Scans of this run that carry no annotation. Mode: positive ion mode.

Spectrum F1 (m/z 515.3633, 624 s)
m/e	relative abundance
90.9781	5
158.9647	4
252.8787	4
262.8646	4
512.3705	6
513.2776	4
513.3861	4
513.4191	7
515.3626	100

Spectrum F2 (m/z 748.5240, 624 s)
m/e	relative abundance
99.0826	5
157.1243	11
216.9253	7
226.9554	4
273.2097	5
402.8227	5
429.2864	4
744.8331	8
745.5148	8
748.5272	100

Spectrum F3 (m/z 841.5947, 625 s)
m/e	relative abundance
81.0341	13
87.0456	100
145.0883	10
175.1368	11
200.1249	21
203.1310	47
261.1737	20
417.2526	13
475.3004	14
841.5964	22

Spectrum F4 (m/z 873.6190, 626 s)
m/e	relative abundance
87.0455	3
115.0779	3
117.0921	8
175.1354	12
186.1268	4
233.1798	8
244.1719	3
843.5727	4
844.0767	5
873.6209	100

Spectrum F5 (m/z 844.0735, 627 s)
m/e	relative abundance
87.0455	23
145.0899	3
200.1257	4
203.1320	6
229.1473	3
261.1735	3
841.0867	2
841.5945	3
842.1056	2
844.0731	100

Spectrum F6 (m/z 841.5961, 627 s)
m/e	relative abundance
87.0452	100
117.0926	18
145.0887	19
200.1246	20
203.1320	39
233.1800	8
261.1726	14
319.2167	9
417.2506	9
841.6031	18

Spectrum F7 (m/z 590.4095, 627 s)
m/e	relative abundance
216.9252	14
218.9263	9
226.9550	18
309.2818	17
587.4250	8
587.5578	59
588.3966	19
588.4519	8
588.5610	34
590.4131	100

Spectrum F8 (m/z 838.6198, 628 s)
m/e	relative abundance
87.0456	100
117.0929	15
145.0872	16
175.1353	9
200.1260	16
203.1315	42
229.1472	9
233.1777	13
261.1734	19
341.1992	9

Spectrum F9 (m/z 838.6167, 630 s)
m/e	relative abundance
81.0325	11
87.0456	100
117.0921	16
145.0880	12
157.1259	8
175.1354	11
200.1262	16
203.1310	39
233.1793	9
261.1739	11

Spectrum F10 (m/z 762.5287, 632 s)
m/e	relative abundance
87.0468	3
90.9771	4
157.1259	16
206.1419	3
216.9272	6
226.9548	10
353.2406	3
429.2972	2
739.5185	3
762.5248	100

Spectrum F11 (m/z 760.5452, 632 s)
m/e	relative abundance
157.1251	54
177.1209	22
215.1689	24
216.9290	26
226.9538	19
739.5183	19
757.0122	100
757.5121	79
758.0093	36
758.5046	21

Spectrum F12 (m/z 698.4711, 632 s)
m/e	relative abundance
87.0435	76
89.0626	28
90.9789	28
158.9649	43
226.9564	100
283.2737	24
309.2830	71
310.2850	48
311.3000	24
675.4633	26

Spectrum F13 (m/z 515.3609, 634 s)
m/e	relative abundance
184.8954	8
226.9540	4
252.8782	4
513.3447	5
515.3613	100

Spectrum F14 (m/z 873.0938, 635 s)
m/e	relative abundance
87.0463	26
117.0908	4
145.0885	4
200.1238	4
203.1289	5
216.9227	4
229.1476	4
309.2813	4
870.1083	4
873.0955	100

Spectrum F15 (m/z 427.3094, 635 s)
m/e	relative abundance
80.9498	5
90.9780	20
158.9675	16
184.8926	13
185.8922	5
425.2907	6
427.3105	100

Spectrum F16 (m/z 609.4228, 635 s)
m/e	relative abundance
80.9508	11
175.1388	7
216.9259	7
226.9555	10
283.2682	14
309.2825	20
310.2857	7
310.3109	9
607.3116	6
609.4258	100

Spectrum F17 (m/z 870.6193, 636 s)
m/e	relative abundance
87.0454	100
117.0934	14
200.1258	29
203.1301	46
226.9538	14
229.1469	18
258.1670	15
261.1700	23
417.2482	18
870.6172	46

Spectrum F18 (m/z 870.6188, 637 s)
m/e	relative abundance
87.0453	100
117.0933	18
145.0890	10
200.1246	15
203.1303	42
204.1331	9
261.1741	24
319.2164	11
341.1998	12
870.6185	28

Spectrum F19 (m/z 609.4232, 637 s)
m/e	relative abundance
87.0453	5
90.9788	6
117.0926	5
158.9658	4
175.1340	4
283.2683	5
309.2832	9
310.2831	4
588.3953	7
609.4233	100

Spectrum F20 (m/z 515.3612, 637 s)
m/e	relative abundance
90.9778	4
184.8937	8
226.9543	4
469.3157	6
513.3522	10
513.3879	10
513.4289	4
515.3638	100

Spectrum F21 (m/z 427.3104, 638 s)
m/e	relative abundance
90.9768	34
158.9680	13
184.8920	10
226.9570	7
425.3636	5
427.3080	100

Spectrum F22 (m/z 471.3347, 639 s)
m/e	relative abundance
90.9768	7
184.8924	10
469.3677	5
471.3361	100

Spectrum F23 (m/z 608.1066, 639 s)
m/e	relative abundance
87.0450	62
117.0932	66
175.1336	40
216.9248	46
309.2832	81
311.3028	31
371.2428	31
605.3401	37
605.4133	100
606.3887	35

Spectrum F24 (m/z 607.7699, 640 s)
m/e	relative abundance
87.0470	51
117.0927	58
175.1352	74
216.9246	43
283.2718	39
309.2862	89
310.2895	38
313.2076	39
604.4118	85
605.3997	100

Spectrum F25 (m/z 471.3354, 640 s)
m/e	relative abundance
90.9779	8
469.3925	5
471.3353	100

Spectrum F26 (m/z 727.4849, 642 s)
m/e	relative abundance
87.0448	11
158.9661	13
218.9238	7
226.9558	19
309.2882	8
724.8242	18
725.1600	30
725.4905	20
725.8265	11
727.4825	100

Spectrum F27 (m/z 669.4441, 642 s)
m/e	relative abundance
87.0463	17
90.9789	7
158.9665	11
216.9268	5
226.9543	21
283.2672	7
309.2860	6
667.1250	15
667.4335	8
669.4395	100

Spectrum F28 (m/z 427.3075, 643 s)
m/e	relative abundance
90.9778	24
158.9651	14
184.8879	10
226.9527	11
425.2982	6
427.3089	100

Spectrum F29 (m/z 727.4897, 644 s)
m/e	relative abundance
87.0447	18
158.9656	6
216.9268	12
226.9556	12
309.2853	7
724.8240	10
725.1564	14
725.4962	28
725.8326	8
727.4862	100

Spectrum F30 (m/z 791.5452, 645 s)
m/e	relative abundance
99.0813	7
157.1249	17
158.1290	3
158.9663	3
216.9238	5
226.9553	8
352.9055	3
768.5325	3
789.5536	4
791.5458	100

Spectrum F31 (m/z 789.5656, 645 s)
m/e	relative abundance
87.0458	15
157.1253	100
206.1451	28
216.9259	29
226.9538	39
786.0255	62
786.5380	65
787.0442	36
787.5316	20
789.5656	22

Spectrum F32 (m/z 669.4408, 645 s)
m/e	relative abundance
87.0458	15
90.9779	7
158.9664	15
226.9543	24
646.9473	8
666.7846	13
667.1124	20
667.4097	14
667.7866	16
669.4404	100

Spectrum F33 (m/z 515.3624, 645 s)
m/e	relative abundance
107.9701	4
158.9665	6
184.8883	5
283.2685	4
469.3265	5
512.3726	6
512.5140	5
513.3477	9
513.5149	4
515.3627	100

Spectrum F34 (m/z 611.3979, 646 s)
m/e	relative abundance
80.9510	7
87.0439	7
216.9261	9
283.2693	12
309.2832	10
608.7427	10
609.0855	13
609.4230	100
609.7564	98
611.4015	84

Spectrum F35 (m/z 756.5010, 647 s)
m/e	relative abundance
87.0456	13
216.9262	14
226.9551	21
294.9597	6
309.2776	6
756.5063	100

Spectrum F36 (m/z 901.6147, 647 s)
m/e	relative abundance
87.0450	26
117.0908	5
200.1247	8
203.1311	7
261.1725	5
283.2675	6
311.2954	6
899.1346	7
899.6382	7
901.6123	100

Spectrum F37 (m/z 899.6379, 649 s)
m/e	relative abundance
87.0456	100
145.0876	22
157.1241	9
175.1352	9
200.1259	26
203.1311	38
226.9529	14
258.1666	11
261.1754	17
899.6416	27

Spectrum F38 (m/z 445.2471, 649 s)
m/e	relative abundance
158.9639	6
341.2033	9
399.2445	19
400.2437	8
443.3001	13
443.3415	26
445.2479	100

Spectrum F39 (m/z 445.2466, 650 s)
m/e	relative abundance
80.9502	11
82.9474	5
90.9780	16
158.9666	10
341.2028	8
399.2409	22
443.3391	30
445.2451	100

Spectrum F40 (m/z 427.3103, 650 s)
m/e	relative abundance
90.9784	37
158.9668	25
162.9993	5
184.8921	14
226.9568	8
427.3084	100

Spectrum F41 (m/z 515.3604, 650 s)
m/e	relative abundance
90.9769	4
226.9547	5
256.2670	4
283.2694	9
309.2797	4
469.3138	6
512.3963	4
513.2682	4
513.4100	5
515.3644	100

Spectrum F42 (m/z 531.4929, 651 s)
m/e	relative abundance
80.9495	2
89.0610	2
90.9776	16
107.9687	2
158.9667	21
226.9541	12
528.3774	2
528.4293	2
529.3775	7
531.4940	100

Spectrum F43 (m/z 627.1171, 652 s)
m/e	relative abundance
90.9760	26
117.0932	47
158.9661	76
175.1332	27
216.9260	41
226.9541	100
624.4626	30
624.9592	31
625.3064	22
625.4146	52

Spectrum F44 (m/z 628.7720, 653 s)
m/e	relative abundance
90.9782	4
117.0922	5
158.9668	10
226.9553	8
389.2554	3
513.2697	3
625.4181	3
625.9172	3
626.4159	5
628.7698	100

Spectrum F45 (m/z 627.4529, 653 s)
m/e	relative abundance
90.9780	52
117.0890	48
158.9663	100
175.1339	32
216.9304	69
226.9525	83
244.1698	36
624.0410	34
625.3294	48
625.4014	83

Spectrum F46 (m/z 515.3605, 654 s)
m/e	relative abundance
90.9787	5
158.9641	5
184.8892	6
226.9575	6
256.2701	6
283.2658	8
469.3180	8
512.3824	4
512.4352	6
515.3600	100

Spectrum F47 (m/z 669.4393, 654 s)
m/e	relative abundance
87.0455	15
90.9773	19
158.9650	19
216.9255	11
226.9527	28
283.2639	7
666.7796	7
667.1190	15
667.4538	12
669.4399	100

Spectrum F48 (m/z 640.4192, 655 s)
m/e	relative abundance
87.0449	12
89.0596	5
133.0875	5
158.9657	7
216.9241	7
283.2640	7
617.4269	6
637.4104	6
638.4365	6
640.4202	100

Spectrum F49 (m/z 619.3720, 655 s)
m/e	relative abundance
216.9227	11
393.9795	11
455.9908	9
475.9983	10
477.9984	14
540.0128	53
558.0219	22
617.3563	10
617.4147	16
619.3755	100

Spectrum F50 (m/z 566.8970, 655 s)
m/e	relative abundance
90.9784	24
158.9661	100
226.9534	86
282.2871	65
283.2841	16
309.2786	16
310.3141	52
327.3432	23
564.3840	15
565.2905	23

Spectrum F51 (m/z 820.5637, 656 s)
m/e	relative abundance
81.0334	5
87.0461	7
99.0815	6
157.1240	15
177.1197	5
206.1440	7
226.9548	13
309.2873	6
818.5774	5
820.5643	100

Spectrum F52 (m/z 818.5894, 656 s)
m/e	relative abundance
157.1252	100
215.1624	27
216.9274	35
226.9581	37
763.8578	29
814.5396	25
815.0500	75
815.5524	97
816.0618	69
816.5542	22

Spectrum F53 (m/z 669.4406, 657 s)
m/e	relative abundance
87.0447	13
90.9782	8
145.0887	5
158.9652	13
226.9538	21
283.2657	8
666.7842	8
667.1164	12
667.4374	6
669.4421	100

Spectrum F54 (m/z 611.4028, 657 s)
m/e	relative abundance
87.0450	13
90.9759	8
216.9232	17
309.2864	10
310.2888	9
311.3014	8
608.7484	8
609.4140	13
609.7615	8
611.3995	100

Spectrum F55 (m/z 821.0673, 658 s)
m/e	relative abundance
115.0757	3
157.1252	13
216.9227	6
226.9531	6
235.1614	3
309.2850	3
817.5389	2
818.5403	3
819.0867	3
821.0670	100

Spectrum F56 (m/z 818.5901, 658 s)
m/e	relative abundance
157.1243	100
206.1435	17
215.1666	31
216.9268	39
226.9556	27
309.2841	26
786.5444	15
815.0463	98
815.5438	80
816.0539	33

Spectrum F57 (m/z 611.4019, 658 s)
m/e	relative abundance
87.0446	19
200.9530	9
216.9270	15
226.9586	11
309.2832	12
609.3001	9
609.3581	10
609.4245	12
609.7520	15
611.3997	100

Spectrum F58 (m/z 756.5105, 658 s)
m/e	relative abundance
87.0446	25
158.9646	22
203.1293	20
216.9263	62
218.9213	20
226.9512	100
309.2820	29
691.5235	21
727.4834	23
753.4900	41

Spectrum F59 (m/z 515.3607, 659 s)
m/e	relative abundance
80.9487	5
184.8903	4
256.2655	4
283.2666	8
469.3145	4
512.5083	5
513.3436	5
513.4164	6
513.5048	3
515.3615	100

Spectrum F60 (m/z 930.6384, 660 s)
m/e	relative abundance
87.0457	16
200.1237	9
203.1282	7
226.9546	4
261.1724	4
283.2684	5
309.2801	5
311.2968	6
928.1422	6
930.6347	100

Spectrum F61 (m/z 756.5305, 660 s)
m/e	relative abundance
87.0448	100
158.9652	40
173.1572	56
216.9262	63
218.9224	42
226.9557	75
352.9057	43
752.8210	37
753.4868	37
753.8212	27

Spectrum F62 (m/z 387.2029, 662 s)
m/e	relative abundance
80.9486	14
319.1485	5
341.1978	27
342.1995	7
384.3209	7
385.2557	15
385.2948	9
387.2019	100

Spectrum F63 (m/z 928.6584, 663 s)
m/e	relative abundance
87.0451	100
117.0929	19
200.1237	35
203.1310	38
226.9566	21
229.1469	18
283.2654	23
309.2863	22
311.2980	59
928.6505	36

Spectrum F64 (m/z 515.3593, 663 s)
m/e	relative abundance
80.9473	5
90.9785	5
107.9678	5
158.9665	5
184.8927	9
256.2653	9
469.3228	6
512.5105	8
513.3492	7
515.3579	100

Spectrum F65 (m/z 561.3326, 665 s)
m/e	relative abundance
90.9788	14
158.9639	23
226.9529	15
282.2809	6
309.2821	16
515.3278	12
558.3903	6
559.3881	100
559.5223	79
561.3318	100

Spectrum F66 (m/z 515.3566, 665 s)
m/e	relative abundance
90.9757	5
158.9657	4
184.8917	4
256.2696	10
283.2690	5
469.3196	5
512.4330	5
513.3502	8
513.4175	6
515.3599	100

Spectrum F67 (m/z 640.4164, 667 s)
m/e	relative abundance
87.0456	15
175.1340	7
226.9512	6
310.2908	9
617.4107	10
637.7628	11
638.0988	10
638.4297	8
638.7646	6
640.4179	100

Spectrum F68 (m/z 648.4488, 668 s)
m/e	relative abundance
158.9638	6
216.9234	5
226.9538	7
233.1767	4
309.2831	10
645.4152	4
645.4721	4
646.4386	19
646.9345	16
648.4496	100

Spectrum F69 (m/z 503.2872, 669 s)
m/e	relative abundance
158.9657	14
162.9970	10
184.8919	14
216.9254	8
309.2851	8
457.2887	16
500.3920	8
501.2719	11
501.3858	23
503.2891	100

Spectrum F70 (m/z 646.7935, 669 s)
m/e	relative abundance
117.0927	100
158.9637	58
175.1349	92
186.1287	54
216.9243	87
226.9521	76
233.1786	78
610.3910	47
643.4478	82
644.4440	78

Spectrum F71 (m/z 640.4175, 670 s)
m/e	relative abundance
87.0435	10
117.0914	5
158.9670	5
175.1346	6
226.9535	10
309.2798	6
637.3018	5
637.4220	6
638.4247	7
640.4166	100

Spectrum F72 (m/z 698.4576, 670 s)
m/e	relative abundance
87.0451	6
158.9659	22
200.1235	7
226.9539	32
283.2664	9
309.2816	21
310.2900	8
312.2935	5
695.7994	7
698.4567	100

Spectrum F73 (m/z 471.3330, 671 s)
m/e	relative abundance
80.9487	4
469.3154	4
471.3345	100

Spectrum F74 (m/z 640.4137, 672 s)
m/e	relative abundance
87.0439	10
90.9787	6
158.9642	10
226.9540	7
309.2769	7
617.4195	9
637.4124	8
638.0889	8
638.4249	6
640.4193	100

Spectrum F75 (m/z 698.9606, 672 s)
m/e	relative abundance
131.0362	8
158.9658	33
200.1222	9
226.9534	92
309.2815	14
310.2848	15
675.9454	8
697.1440	9
697.4554	7
698.9608	100

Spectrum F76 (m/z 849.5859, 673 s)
m/e	relative abundance
99.0807	4
157.1224	12
177.1193	5
216.9226	6
226.9529	9
283.2710	6
309.2862	12
815.0434	4
846.5872	6
849.5857	100

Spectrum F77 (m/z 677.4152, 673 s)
m/e	relative abundance
226.9537	7
309.2833	9
632.4283	5
674.4651	4
675.4631	29
677.4147	100

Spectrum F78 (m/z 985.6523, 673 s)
m/e	relative abundance
283.2715	11
309.2823	55
310.2827	14
311.2975	27
981.7042	18
982.2018	25
982.7023	25
983.2103	15
983.6651	10
985.6525	100

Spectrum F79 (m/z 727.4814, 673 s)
m/e	relative abundance
87.0458	16
158.9666	11
216.9260	17
226.9542	26
309.2898	12
724.8243	32
725.1583	30
725.4906	29
725.8328	13
727.4810	100

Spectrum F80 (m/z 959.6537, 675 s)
m/e	relative abundance
87.0458	21
200.1243	5
203.1301	11
226.9538	5
261.1704	6
309.2816	33
311.2949	10
957.1804	7
957.6788	6
959.6506	100

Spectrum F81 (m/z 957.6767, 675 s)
m/e	relative abundance
87.0456	67
200.1257	30
203.1304	41
226.9545	22
283.2647	26
309.2816	100
310.2823	21
311.2939	25
920.1230	21
957.6771	30

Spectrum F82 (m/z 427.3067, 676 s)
m/e	relative abundance
90.9781	26
158.9658	29
184.8913	7
226.9517	16
425.2187	5
427.3090	100

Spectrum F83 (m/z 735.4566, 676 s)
m/e	relative abundance
90.9770	7
158.9640	17
226.9526	54
227.9576	8
294.9400	5
309.2880	6
733.4333	7
733.4969	47
735.4637	100

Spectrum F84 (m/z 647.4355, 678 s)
m/e	relative abundance
87.0450	8
175.1355	4
216.9214	5
226.9546	5
309.2812	9
632.4329	6
644.4562	4
645.4615	4
645.4971	4
647.4353	100

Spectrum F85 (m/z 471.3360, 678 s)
m/e	relative abundance
132.9885	6
468.4061	5
469.3156	8
471.3346	100

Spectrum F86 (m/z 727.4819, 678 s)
m/e	relative abundance
87.0436	9
216.9238	18
218.9205	9
226.9529	18
309.2808	6
724.8260	22
725.1578	45
725.4941	18
725.8191	12
727.4781	100

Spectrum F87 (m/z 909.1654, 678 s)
m/e	relative abundance
226.9530	15
283.2658	31
309.2828	22
310.2840	9
311.2986	21
362.9308	9
906.5911	10
907.1094	9
907.6248	12
909.1580	100

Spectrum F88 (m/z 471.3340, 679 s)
m/e	relative abundance
471.2556	4
471.3349	100

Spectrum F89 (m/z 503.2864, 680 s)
m/e	relative abundance
90.9726	5
158.9660	5
162.9992	7
184.8907	7
309.2764	10
457.2834	15
500.3673	6
501.3484	13
501.3700	15
503.2885	100

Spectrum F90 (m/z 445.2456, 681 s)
m/e	relative abundance
90.9767	12
107.9679	7
158.9620	5
226.9508	5
341.1967	6
399.2389	19
443.3386	33
445.2437	100

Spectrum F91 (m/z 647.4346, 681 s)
m/e	relative abundance
87.0444	4
117.0906	5
158.9639	8
216.9261	7
218.9209	5
226.9518	13
309.2823	7
644.4495	6
645.4473	6
647.4321	100

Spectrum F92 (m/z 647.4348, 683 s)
m/e	relative abundance
90.9759	6
158.9659	13
216.9242	6
226.9508	11
309.2805	10
611.4078	6
644.4453	9
645.4426	14
645.4954	10
647.4372	100

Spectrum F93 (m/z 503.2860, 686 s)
m/e	relative abundance
158.9669	4
163.0003	5
184.8884	7
252.8730	7
457.2789	18
500.3563	5
500.3961	6
501.3409	13
501.3819	9
503.2851	100

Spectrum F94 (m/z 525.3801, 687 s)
m/e	relative abundance
158.9643	5
184.8891	6
218.9220	5
252.8762	7
509.2605	7
509.3489	9
522.6005	5
523.2700	13
523.3634	81
525.3787	100

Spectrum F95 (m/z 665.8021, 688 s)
m/e	relative abundance
87.0445	35
90.9766	17
117.0928	14
158.9658	34
203.1306	17
226.9534	100
233.1743	14
309.2820	14
663.4255	15
663.4714	16

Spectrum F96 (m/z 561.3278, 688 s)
m/e	relative abundance
90.9782	11
158.9654	10
226.9535	6
309.2844	11
310.3160	6
515.3220	10
559.3083	7
559.3839	87
559.5228	85
561.3300	100

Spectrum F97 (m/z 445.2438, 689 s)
m/e	relative abundance
90.9775	9
158.9666	8
341.1949	7
399.2364	22
400.2410	5
443.2995	10
443.3387	17
445.2423	100

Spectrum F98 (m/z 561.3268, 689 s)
m/e	relative abundance
90.9769	6
158.9645	22
226.9525	8
309.2817	10
310.2972	5
310.3193	5
515.3268	14
559.3842	81
559.5214	88
561.3275	100

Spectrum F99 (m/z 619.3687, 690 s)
m/e	relative abundance
158.9648	6
415.9721	7
455.9945	5
476.0023	10
477.9961	11
540.0096	33
558.0174	11
616.4153	8
617.4144	22
619.3698	100

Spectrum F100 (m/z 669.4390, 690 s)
m/e	relative abundance
87.0446	7
158.9659	6
226.9519	14
666.7794	69
667.1121	99
667.4528	100
667.7917	87
669.4406	31

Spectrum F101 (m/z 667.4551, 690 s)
m/e	relative abundance
87.0451	10
90.9778	3
117.0914	3
145.0872	3
158.9657	9
226.9532	22
233.1771	3
651.4330	3
651.7816	4
667.4554	100

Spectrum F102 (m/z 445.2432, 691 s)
m/e	relative abundance
90.9799	10
158.9632	13
226.9521	5
399.2346	30
400.2432	7
443.2235	6
443.2958	11
443.3354	28
445.2442	100

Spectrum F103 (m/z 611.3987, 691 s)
m/e	relative abundance
87.0436	8
158.9664	9
200.9556	7
216.9200	6
226.9561	7
309.2812	10
310.2870	6
609.2415	6
609.3218	8
611.4055	100

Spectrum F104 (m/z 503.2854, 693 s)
m/e	relative abundance
90.9783	7
162.9984	9
184.8887	12
252.8768	7
309.2785	5
457.2819	13
483.3343	5
501.3392	9
501.3785	11
503.2865	100

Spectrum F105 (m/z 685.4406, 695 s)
m/e	relative abundance
90.9750	1
158.9654	2
216.9266	2
226.9543	3
651.4390	1
667.4582	3
682.4964	2
683.4418	2
683.8683	1
685.4423	100

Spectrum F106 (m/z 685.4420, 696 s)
m/e	relative abundance
90.9773	4
107.9658	2
158.9653	4
226.9544	5
309.2787	2
639.4172	2
667.4869	2
671.1340	2
683.4474	7
685.4446	100

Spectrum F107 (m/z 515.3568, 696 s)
m/e	relative abundance
90.9766	5
158.9645	11
226.9555	7
469.3185	5
512.3724	5
512.4313	4
512.5142	4
513.2561	4
513.3502	8
515.3593	100

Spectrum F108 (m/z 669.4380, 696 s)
m/e	relative abundance
87.0451	5
90.9787	5
158.9653	10
226.9546	29
666.6846	5
666.7777	36
667.1116	46
667.4567	100
667.7956	99
669.4350	71

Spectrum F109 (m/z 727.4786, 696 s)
m/e	relative abundance
87.0435	14
226.9514	30
309.2799	15
685.4431	79
686.4463	35
724.8216	30
725.1576	49
725.4918	28
725.8263	16
727.4769	100

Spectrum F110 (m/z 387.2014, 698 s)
m/e	relative abundance
184.8890	6
284.1587	4
341.1976	28
385.2584	26
387.2013	100

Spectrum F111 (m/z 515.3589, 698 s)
m/e	relative abundance
90.9781	6
158.9630	6
184.8918	4
226.9534	4
469.3143	6
512.3683	5
513.2840	4
513.3398	9
513.4225	6
515.3594	100

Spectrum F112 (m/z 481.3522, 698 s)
m/e	relative abundance
90.9778	6
107.9671	4
465.2330	6
465.3221	5
479.2513	26
479.3386	54
481.3537	100

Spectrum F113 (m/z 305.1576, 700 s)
m/e	relative abundance
91.0547	6
212.2440	7
289.1281	15
303.1440	43
305.1595	100

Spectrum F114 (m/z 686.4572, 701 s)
m/e	relative abundance
87.0449	9
158.9636	4
203.1277	4
216.9231	3
226.9534	4
559.5202	3
671.1216	5
683.4391	4
683.9582	3
686.4611	100

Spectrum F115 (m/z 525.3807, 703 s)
m/e	relative abundance
90.9776	5
184.8901	5
252.8807	5
509.2595	5
509.3408	5
522.6012	4
523.2783	14
523.3643	72
525.3793	100

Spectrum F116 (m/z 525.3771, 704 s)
m/e	relative abundance
184.8888	5
252.8776	6
509.2634	4
509.3498	8
522.6006	4
523.2343	5
523.2751	14
523.3635	86
523.6025	4
525.3784	100

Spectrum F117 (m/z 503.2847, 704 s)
m/e	relative abundance
162.9992	7
184.8861	5
252.8799	6
309.2831	5
399.2478	4
437.2303	6
457.2797	15
500.3718	7
501.3695	13
503.2851	100

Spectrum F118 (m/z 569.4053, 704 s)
m/e	relative abundance
90.9769	16
158.9646	33
226.9524	57
282.2788	5
553.3716	7
567.3004	11
567.3883	99
567.4888	8
567.8716	5
569.4044	100

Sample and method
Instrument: maXis
Study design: Untargeted LC-MS/MS metabolomics of mouse samples from a study of type I and type II natural killer T cells in non-alcoholic steatohepatitis.
Method: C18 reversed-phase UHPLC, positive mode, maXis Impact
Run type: blank
Title: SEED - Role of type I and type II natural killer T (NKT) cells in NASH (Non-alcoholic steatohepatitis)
